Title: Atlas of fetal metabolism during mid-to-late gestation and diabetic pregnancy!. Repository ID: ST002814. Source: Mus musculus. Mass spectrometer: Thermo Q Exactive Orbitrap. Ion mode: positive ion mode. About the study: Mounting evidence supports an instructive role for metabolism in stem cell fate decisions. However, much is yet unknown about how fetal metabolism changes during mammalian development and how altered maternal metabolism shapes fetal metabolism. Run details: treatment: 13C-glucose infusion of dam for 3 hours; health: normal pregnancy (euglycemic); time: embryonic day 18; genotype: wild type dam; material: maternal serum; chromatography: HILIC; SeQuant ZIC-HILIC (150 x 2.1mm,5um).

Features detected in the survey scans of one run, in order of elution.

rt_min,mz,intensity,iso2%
7.22,374.0902,6.9e4,-
7.22,164.0911,6.2e4,-
7.22,291.1174,5.7e4,-
7.22,91.0521,5.5e4,-
7.22,340.0826,4.9e4,-
7.26,715.1251,2.3e5,30
7.26,218.0788,2.2e5,-
7.26,151.0877,2.0e5,-
7.26,90.0457,1.7e5,-
7.26,648.0589,1.2e5,-
7.26,343.1628,1.1e5,-
7.26,620.1211,8.8e4,-
7.26,90.0521,7.7e4,-
7.26,751.0901,7.1e4,-
7.26,525.0412,6.3e4,-
7.26,745.1344,5.5e4,-
7.26,90.0668,4.5e4,-
7.31,501.0640,2.0e5,-
7.31,626.0779,1.8e5,-
7.31,90.0781,1.3e5,-
7.31,263.1225,1.1e5,-
7.31,125.9839,9.9e4,-
7.31,147.0480,9.8e4,-
7.31,126.0169,9.8e4,-
7.31,127.0210,9.0e4,-
7.31,72.0555,7.7e4,-
7.31,87.0789,7.3e4,-
7.31,840.1377,7.2e4,-
7.31,468.1073,5.6e4,-
7.36,147.0613,2.5e5,-
7.36,376.0492,2.5e5,-
7.36,386.1441,1.1e5,-
7.36,521.2066,9.7e4,-
7.36,253.0312,9.5e4,-
7.36,518.0898,7.0e4,-
7.36,131.0690,6.5e4,-
7.36,130.0302,6.3e4,-
7.36,150.1054,5.6e4,-
7.42,130.0326,2.8e5,-
7.42,130.0097,2.0e5,-
7.42,134.0630,1.5e5,-
7.42,126.0060,1.4e5,-
7.42,772.1445,1.4e5,-
7.42,217.1286,9.1e4,-
7.42,167.0481,8.1e4,-
7.42,516.1901,7.9e4,-
7.42,150.1348,6.2e4,-
7.42,135.0663,5.3e4,-
7.42,127.0192,4.6e4,-
7.42,158.1170,4.6e4,-
7.42,762.2422,4.6e4,-
7.47,148.0977,2.7e5,-
7.47,647.1313,1.6e5,-
7.47,189.1226,1.5e5,-
7.47,272.0898,1.1e5,-
7.47,177.1227,7.6e4,-
7.47,517.1934,6.7e4,-
7.47,508.1024,6.4e4,-
7.47,794.1263,5.8e4,-
7.47,110.0270,5.6e4,-
7.47,302.1445,5.5e4,-
7.47,385.2063,4.0e4,-
7.47,279.1283,3.5e4,-
7.52,130.0338,2.8e5,-
7.52,296.1542,1.5e5,-
7.52,544.0999,1.2e5,-
7.52,185.0317,1.1e5,-
7.52,543.1723,8.9e4,-
7.52,419.0854,7.7e4,-
7.52,150.0658,6.8e4,-
7.52,136.0212,6.7e4,-
7.52,125.9849,6.3e4,-
7.52,251.0687,6.2e4,-
7.52,173.0916,5.8e4,-
7.52,225.1222,5.4e4,-
7.52,116.0341,4.9e4,-
7.57,130.0112,2.5e5,-
7.57,171.0758,2.2e5,-
7.57,130.0673,1.7e5,-
7.57,155.0419,1.6e5,-
7.57,146.0918,1.2e5,-
7.57,258.0744,9.0e4,-
7.57,261.1436,7.6e4,-
7.57,367.1331,7.2e4,-
7.57,171.0646,6.1e4,-
7.57,131.0365,6.0e4,-
7.57,150.0376,5.9e4,-
7.57,668.1857,4.2e4,-
7.62,147.1037,1.6e5,-
7.62,515.1870,1.3e5,-
7.62,239.0629,9.9e4,-
7.62,268.1014,9.7e4,-
7.62,143.1177,9.2e4,-
7.62,652.1658,7.7e4,-
7.62,278.1234,4.9e4,-
7.62,75.0312,4.8e4,-
7.67,161.1276,2.0e5,-
7.67,345.0590,8.0e4,-
7.73,189.0864,1.8e5,-
7.73,786.0938,1.6e5,-
